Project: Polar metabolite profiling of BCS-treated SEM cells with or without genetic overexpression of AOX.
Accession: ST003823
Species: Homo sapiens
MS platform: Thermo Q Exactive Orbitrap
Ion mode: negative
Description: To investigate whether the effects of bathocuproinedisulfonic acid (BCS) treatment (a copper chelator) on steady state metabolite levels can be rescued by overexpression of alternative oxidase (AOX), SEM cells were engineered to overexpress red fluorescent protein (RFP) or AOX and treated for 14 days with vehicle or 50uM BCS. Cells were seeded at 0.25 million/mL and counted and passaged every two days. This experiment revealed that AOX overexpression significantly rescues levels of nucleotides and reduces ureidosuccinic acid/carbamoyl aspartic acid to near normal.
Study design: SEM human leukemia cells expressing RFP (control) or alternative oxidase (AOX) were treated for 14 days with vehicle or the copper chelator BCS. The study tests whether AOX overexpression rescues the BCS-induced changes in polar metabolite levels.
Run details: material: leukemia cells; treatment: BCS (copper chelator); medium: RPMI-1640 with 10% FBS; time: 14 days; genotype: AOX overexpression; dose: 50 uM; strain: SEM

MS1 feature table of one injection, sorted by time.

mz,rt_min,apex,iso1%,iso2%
394.965,0.12,5.4e5,-,-
396.961,0.12,5.3e4,-,-
257.981,0.12,9.8e4,-,-
166.054,0.34,4.8e5,-,-
166.054,0.69,5.0e5,-,-
167.038,0.76,5.6e4,-,-
194.906,0.88,5.6e5,-,-
272.883,0.88,1.9e5,-,-
195.906,0.88,8.8e4,-,-
116.928,1.00,3.4e5,-,-
166.054,1.08,4.8e5,-,-
166.054,1.15,4.7e5,-,-
93.019,1.36,7.2e4,-,-
166.054,1.41,5.1e5,-,-
865.509,1.70,3.6e5,63,-
867.523,1.70,2.9e5,47,-
819.523,1.70,2.5e5,-,-
869.537,1.70,1.5e5,-,-
328.149,1.70,6.0e4,40,-
594.380,1.70,6.0e4,97,-
675.283,1.70,5.9e4,-,-
534.302,1.72,2.6e5,-,-
647.250,1.72,1.2e5,40,-
619.219,1.72,8.6e4,46,-
484.305,1.72,1.1e6,24,-
747.521,1.72,8.1e5,-,-
775.555,1.72,4.7e5,-,-
465.305,1.72,2.4e5,-,-
773.539,1.72,1.7e5,-,-
745.505,1.72,1.1e5,-,-
273.127,1.72,9.8e4,-,-
595.387,1.72,6.9e4,51,-
581.373,1.72,6.0e4,69,-
456.274,1.74,1.8e5,-,-
836.551,1.75,8.4e5,56,-
786.534,1.75,8.3e5,52,-
838.567,1.75,7.9e5,40,16
834.533,1.75,7.9e5,69,-
810.534,1.75,6.6e5,50,-
863.571,1.75,5.9e5,50,-
812.548,1.75,4.8e5,51,-
98.398,1.75,4.0e5,-,-
862.560,1.75,3.4e5,-,-
774.536,1.75,3.1e5,-,-
913.585,1.75,3.0e5,-,-
857.526,1.75,2.8e5,-,-
776.562,1.75,2.6e5,-,-
87.619,1.75,2.4e5,-,-
98.509,1.75,1.9e5,-,-
909.555,1.75,1.7e5,-,-
98.396,1.75,1.3e5,-,-
462.257,1.75,1.3e5,-,-
353.217,1.75,8.5e4,-,-
449.249,1.75,7.2e4,-,-
337.205,1.75,6.4e4,-,-
626.274,1.77,6.3e5,35,-
434.309,1.77,4.7e5,30,-
393.769,1.77,3.9e5,49,-
312.291,1.77,1.2e6,19,-
760.519,1.77,7.3e5,47,-
790.555,1.77,7.1e5,32,-
861.556,1.77,5.6e5,-,-
748.532,1.77,5.6e5,46,-
298.943,1.77,3.2e5,-,-
473.282,1.77,1.8e5,-,-
162.982,1.77,1.6e5,-,-
516.288,1.77,1.5e5,-,-
865.578,1.77,1.3e5,-,-
406.277,1.77,1.3e5,-,-
697.295,1.77,1.3e5,-,-
668.283,1.77,1.2e5,-,-
337.312,1.77,1.2e5,-,-
254.249,1.77,1.1e5,-,-
326.270,1.77,1.0e5,-,-
328.286,1.79,4.3e5,-,-
722.516,1.80,8.2e5,38,-
183.012,1.80,7.5e5,-,-
313.175,1.80,7.2e5,-,-
749.194,1.80,6.9e5,-,-
265.148,1.80,5.2e5,-,-
751.554,1.80,5.0e5,40,-
765.532,1.80,5.0e5,-,-
282.280,1.80,4.1e5,-,-
269.248,1.80,3.9e5,-,-
323.169,1.80,3.5e5,-,-
314.168,1.80,2.6e5,-,-
716.527,1.80,2.5e5,-,-
268.983,1.80,1.8e5,-,-
281.249,1.82,7.8e5,23,-
536.504,1.82,3.0e5,-,-
735.175,1.82,9.7e5,36,-
764.529,1.82,8.8e5,-,-
742.542,1.82,7.7e5,62,-
721.160,1.82,6.5e5,-,-
309.153,1.82,5.7e5,-,-
869.580,1.82,4.5e5,-,-
290.990,1.82,4.4e5,-,-
225.010,1.82,3.0e5,-,-
334.001,1.82,2.7e5,-,-
448.138,1.82,2.6e5,-,-
259.984,1.84,7.5e5,-,-
382.999,1.84,6.5e5,-,-
350.016,1.84,6.0e5,-,-
426.997,1.84,5.9e5,-,-
420.033,1.84,5.7e5,-,-
341.180,1.84,2.3e5,-,-
391.024,1.85,1.0e6,-,-
447.135,1.85,9.5e5,-,-
870.592,1.85,9.3e5,44,-
868.577,1.85,7.6e5,-,-
744.557,1.85,7.3e5,60,-
151.981,1.85,7.2e5,-,-
818.560,1.85,7.1e5,-,-
94.114,1.85,6.5e5,-,-
383.008,1.85,6.2e5,-,-
366.982,1.85,5.6e5,-,-
105.751,1.85,5.5e5,-,-
842.561,1.85,5.2e5,-,-
241.217,1.85,5.1e5,-,-
168.966,1.85,4.8e5,-,-
123.999,1.85,4.7e5,-,-
352.981,1.85,4.6e5,-,-
409.984,1.85,4.0e5,-,-
410.978,1.85,3.8e5,-,-
179.017,1.85,3.7e5,-,-
122.990,1.85,3.4e5,-,-
815.031,1.85,3.3e5,-,-
154.984,1.85,3.2e5,-,-
150.014,1.85,3.0e5,-,-
325.148,1.85,3.0e5,-,-
485.991,1.85,2.4e5,-,-
94.226,1.85,2.3e5,-,-
106.995,1.85,2.3e5,-,-
154.962,1.85,1.9e5,-,-
376.251,1.85,1.6e5,-,-
224.002,1.86,1.0e6,-,-
456.965,1.86,7.1e5,-,-
426.989,1.86,6.5e5,-,-
295.137,1.86,3.5e5,-,-
316.011,1.86,2.2e5,-,-
265.029,1.87,1.2e6,-,-
848.608,1.87,8.9e5,-,-
305.019,1.87,6.3e5,-,-
94.753,1.87,5.4e5,-,-
336.020,1.87,5.3e5,-,-
793.548,1.87,5.1e5,-,-
257.990,1.87,4.9e5,-,-
185.969,1.87,4.6e5,-,-
337.012,1.87,4.5e5,-,-
108.003,1.87,4.3e5,-,-
257.981,1.87,4.0e5,-,-
239.129,1.87,4.0e5,-,-
363.978,1.87,3.8e5,-,-
843.565,1.87,3.4e5,-,-
289.024,1.87,3.0e5,-,-
392.028,1.87,2.8e5,-,-
135.986,1.87,2.3e5,-,-
277.181,1.87,2.3e5,-,-
297.243,1.87,2.1e5,-,-
486.940,1.87,2.0e5,-,-
227.997,1.87,1.7e5,-,-
439.112,1.87,1.5e5,-,-
277.990,1.87,1.3e5,-,-
294.179,1.89,8.0e5,-,-
365.990,1.89,6.3e5,-,-
318.998,1.89,4.7e5,-,-
792.543,1.89,9.2e5,-,-
212.002,1.89,6.1e5,-,-
798.253,1.89,5.2e5,-,-
799.256,1.89,4.9e5,-,-
849.612,1.89,4.8e5,-,-
822.583,1.89,4.5e5,-,-
205.160,1.89,4.4e5,-,-
844.576,1.89,3.7e5,-,-
832.987,1.89,3.6e5,-,-
269.212,1.89,3.2e5,-,-
210.041,1.89,3.2e5,-,-
336.327,1.89,2.8e5,-,-
308.990,1.89,2.7e5,-,-
261.996,1.89,2.6e5,-,-
506.979,1.89,2.4e5,-,-
252.481,1.91,1.3e5,-,-
821.579,1.92,9.5e5,-,-
422.763,1.92,3.5e5,-,-
193.008,1.92,3.4e5,-,-
213.186,1.92,3.1e5,-,-
228.022,1.92,3.1e5,-,-
251.483,1.92,3.1e5,-,-
338.106,1.92,2.2e5,-,-
768.556,1.92,2.1e5,-,-
223.134,1.92,2.1e5,-,-
182.028,1.92,1.9e5,-,-
248.080,1.92,1.8e5,-,-
267.160,1.92,1.8e5,-,-
195.139,1.92,1.7e5,-,-
354.102,1.92,1.7e5,-,-
200.174,1.92,1.4e5,-,-
234.158,1.92,1.3e5,-,-
253.217,1.92,9.2e4,-,-
393.022,1.94,7.0e5,-,-
528.273,1.94,2.2e5,-,-
257.175,1.94,1.6e5,-,-
456.973,1.94,1.0e6,20,35
143.108,1.94,1.0e6,-,-
197.987,1.94,9.6e5,-,-
349.978,1.94,7.0e5,-,-
239.060,1.94,5.3e5,-,-
269.139,1.94,4.5e5,28,-
223.028,1.94,3.9e5,-,-
794.556,1.94,3.5e5,38,-
551.957,1.94,3.0e5,-,-
422.012,1.94,1.5e5,-,-
307.155,1.94,1.4e5,-,-
673.485,1.94,8.8e4,-,-
247.170,1.94,8.7e4,-,-
295.155,1.94,7.6e4,-,-
236.105,1.94,7.6e4,-,-
249.150,1.96,3.2e5,-,-
639.901,1.96,2.8e5,27,-
402.021,1.96,1.7e5,-,-
241.181,1.96,1.0e5,-,-
763.566,1.97,1.1e6,44,17
550.962,1.97,9.4e5,-,-
861.619,1.97,2.1e5,-,-
850.616,1.97,1.2e5,-,-
356.118,1.97,1.2e5,-,-
378.023,1.97,8.6e4,-,-
655.308,1.97,7.1e4,-,-
279.233,1.97,7.0e4,-,-
698.561,1.97,6.9e4,-,-
832.575,1.97,6.5e4,-,-
258.008,1.99,3.6e5,-,-
503.973,1.99,2.2e5,-,-
253.144,1.99,2.1e5,-,-
255.160,1.99,1.0e5,-,-
529.276,1.99,7.0e4,-,-
552.959,1.99,5.4e4,-,-
257.981,1.99,8.9e5,-,-
185.155,1.99,5.8e5,-,-
350.985,1.99,5.3e5,-,-
860.616,1.99,3.9e5,-,-
216.124,1.99,2.4e5,-,-
213.150,1.99,2.4e5,-,-
332.974,1.99,2.3e5,-,-
616.474,1.99,1.9e5,-,-
211.134,1.99,1.9e5,-,-
270.171,1.99,1.1e5,-,-
243.196,1.99,9.4e4,-,-
478.293,1.99,6.7e4,-,-
340.203,1.99,6.7e4,-,-
243.160,1.99,6.5e4,-,-
381.950,1.99,6.4e4,-,-
251.985,1.99,6.1e4,-,-
477.080,2.01,8.2e4,-,-
226.181,2.02,4.0e5,14,-
480.309,2.02,1.8e5,31,-
499.100,2.02,1.6e5,-,-
209.155,2.02,1.3e5,-,-
169.098,2.02,9.6e4,-,-
215.129,2.02,8.0e4,-,-
307.213,2.02,8.0e4,-,-
264.061,2.02,7.9e4,-,-
183.139,2.02,7.4e4,-,-
761.550,2.02,7.3e4,-,-
386.934,2.02,6.3e4,-,-
464.315,2.02,6.1e4,-,-
332.984,2.04,2.8e5,-,-
376.973,2.04,2.1e5,-,-
500.277,2.04,1.2e5,28,-
355.966,2.04,6.7e4,-,-
356.959,2.04,2.2e5,14,-
262.064,2.04,2.0e5,-,-
485.084,2.04,1.1e5,20,-
515.990,2.04,8.2e4,-,-
227.038,2.04,7.5e4,-,-
273.134,2.04,6.4e4,-,-
804.581,2.04,5.8e4,-,-
127.040,2.04,5.6e4,-,-
300.181,2.04,5.2e4,-,-
376.992,2.04,5.1e4,-,-
498.289,2.06,5.4e5,32,-
584.358,2.06,4.1e5,-,-
591.944,2.06,2.1e5,29,18
212.012,2.07,8.0e5,-,-
270.207,2.07,5.7e5,22,-
354.962,2.07,5.5e5,-,-
167.038,2.07,2.5e5,-,-
166.040,2.07,2.1e5,-,-
199.134,2.07,2.0e5,-,-
163.113,2.07,1.2e5,-,-
153.092,2.07,1.0e5,-,-
93.019,2.07,8.8e4,-,-
149.097,2.07,8.1e4,-,-
437.267,2.07,8.0e4,-,-
306.994,2.07,7.7e4,-,-
93.001,2.07,7.5e4,-,-
161.046,2.07,6.1e4,-,-
227.093,2.07,5.4e4,-,-
482.254,2.09,3.1e5,50,-
221.082,2.09,2.8e5,-,-
585.361,2.09,1.6e5,17,-
582.342,2.09,1.4e5,29,-
301.011,2.09,8.4e4,-,-
240.160,2.09,7.6e4,-,-
667.192,2.09,6.2e4,37,-
256.155,2.09,6.0e4,-,-
201.113,2.09,3.9e5,-,-
177.092,2.09,2.6e5,-,-
214.009,2.09,2.5e5,-,-
149.010,2.09,2.3e5,-,-
74.007,2.09,1.9e5,-,-
318.968,2.09,1.6e5,-,-
249.171,2.09,1.1e5,-,-
215.165,2.09,1.0e5,-,-
303.948,2.09,9.4e4,-,-
323.035,2.09,8.7e4,-,-
728.563,2.09,8.5e4,-,-
255.114,2.09,7.9e4,-,-
213.016,2.09,7.2e4,-,-
241.108,2.09,6.5e4,-,-
287.223,2.09,6.1e4,-,-
171.060,2.09,5.9e4,-,-
293.195,2.09,5.2e4,-,-
279.044,2.11,2.3e5,7,-
362.957,2.11,1.2e5,-,-
483.259,2.11,7.4e4,-,-
556.327,2.12,2.7e5,34,8
256.192,2.12,2.2e5,-,-
471.069,2.12,1.4e5,-,-
155.108,2.12,1.3e5,-,-
169.123,2.12,1.1e5,-,-
211.098,2.12,1.0e5,-,-
227.129,2.12,9.6e4,-,-
139.076,2.12,7.4e4,-,-
446.898,2.12,6.5e4,-,-
282.021,2.12,6.1e4,-,-
970.727,2.12,5.3e4,-,-
292.992,2.12,5.2e4,-,-
575.996,2.14,2.5e5,-,-
396.960,2.14,1.7e5,-,-
577.993,2.14,1.1e5,-,-
259.985,2.14,9.7e4,-,-
238.128,2.14,7.1e4,-,-
263.023,2.14,5.5e4,-,-
426.937,2.14,5.3e4,-,-
257.981,2.14,6.2e5,-,-
214.018,2.14,5.6e5,-,-
168.984,2.14,2.2e5,-,-
184.018,2.14,1.9e5,-,-
344.027,2.14,1.3e5,-,-
155.071,2.14,1.3e5,-,-
170.985,2.14,1.2e5,-,-
185.987,2.14,1.1e5,-,-
114.020,2.14,8.6e4,-,-
463.064,2.14,7.9e4,-,-
364.990,2.14,7.8e4,-,-
409.236,2.14,7.2e4,-,-
201.077,2.14,5.3e4,-,-
136.040,2.17,1.7e5,-,-
307.112,2.17,1.6e5,15,-
141.092,2.17,1.4e5,-,-
214.181,2.17,1.3e5,-,-
154.006,2.17,1.2e5,-,-
873.676,2.17,8.1e4,-,-
182.009,2.17,7.7e4,-,-
213.077,2.17,7.3e4,-,-
123.902,2.17,5.7e4,-,-
167.071,2.17,5.3e4,-,-
224.039,2.19,1.9e5,-,-
268.028,2.19,8.5e4,-,-
289.932,2.19,8.1e4,-,-
465.018,2.19,8.0e4,33,-
393.981,2.19,6.4e5,17,7
197.996,2.19,5.1e5,-,-
182.038,2.19,4.0e5,-,-
185.118,2.19,2.4e5,-,-
199.993,2.19,1.7e5,-,-
285.219,2.19,1.5e5,18,-
349.992,2.19,9.9e4,-,-
225.991,2.19,8.4e4,-,-
113.024,2.19,7.6e4,-,-
103.040,2.19,7.5e4,-,-
187.007,2.19,6.3e4,-,-
260.493,2.19,5.9e4,-,-
489.025,2.19,5.5e4,-,-
321.001,2.21,9.2e4,-,-
346.051,2.21,7.9e4,-,-
517.989,2.21,7.9e4,31,57
241.192,2.21,6.0e4,-,-
521.993,2.21,5.2e4,-,-
438.991,2.21,5.1e4,-,-
448.307,2.22,5.6e5,25,3
295.898,2.22,3.7e5,-,-
312.055,2.22,2.1e5,-,-
297.895,2.22,1.3e5,-,-
184.035,2.22,1.2e5,-,-
874.622,2.22,6.6e4,-,-
244.028,2.22,5.6e4,-,-
198.954,2.22,5.5e4,-,-
201.150,2.22,5.1e4,-,-
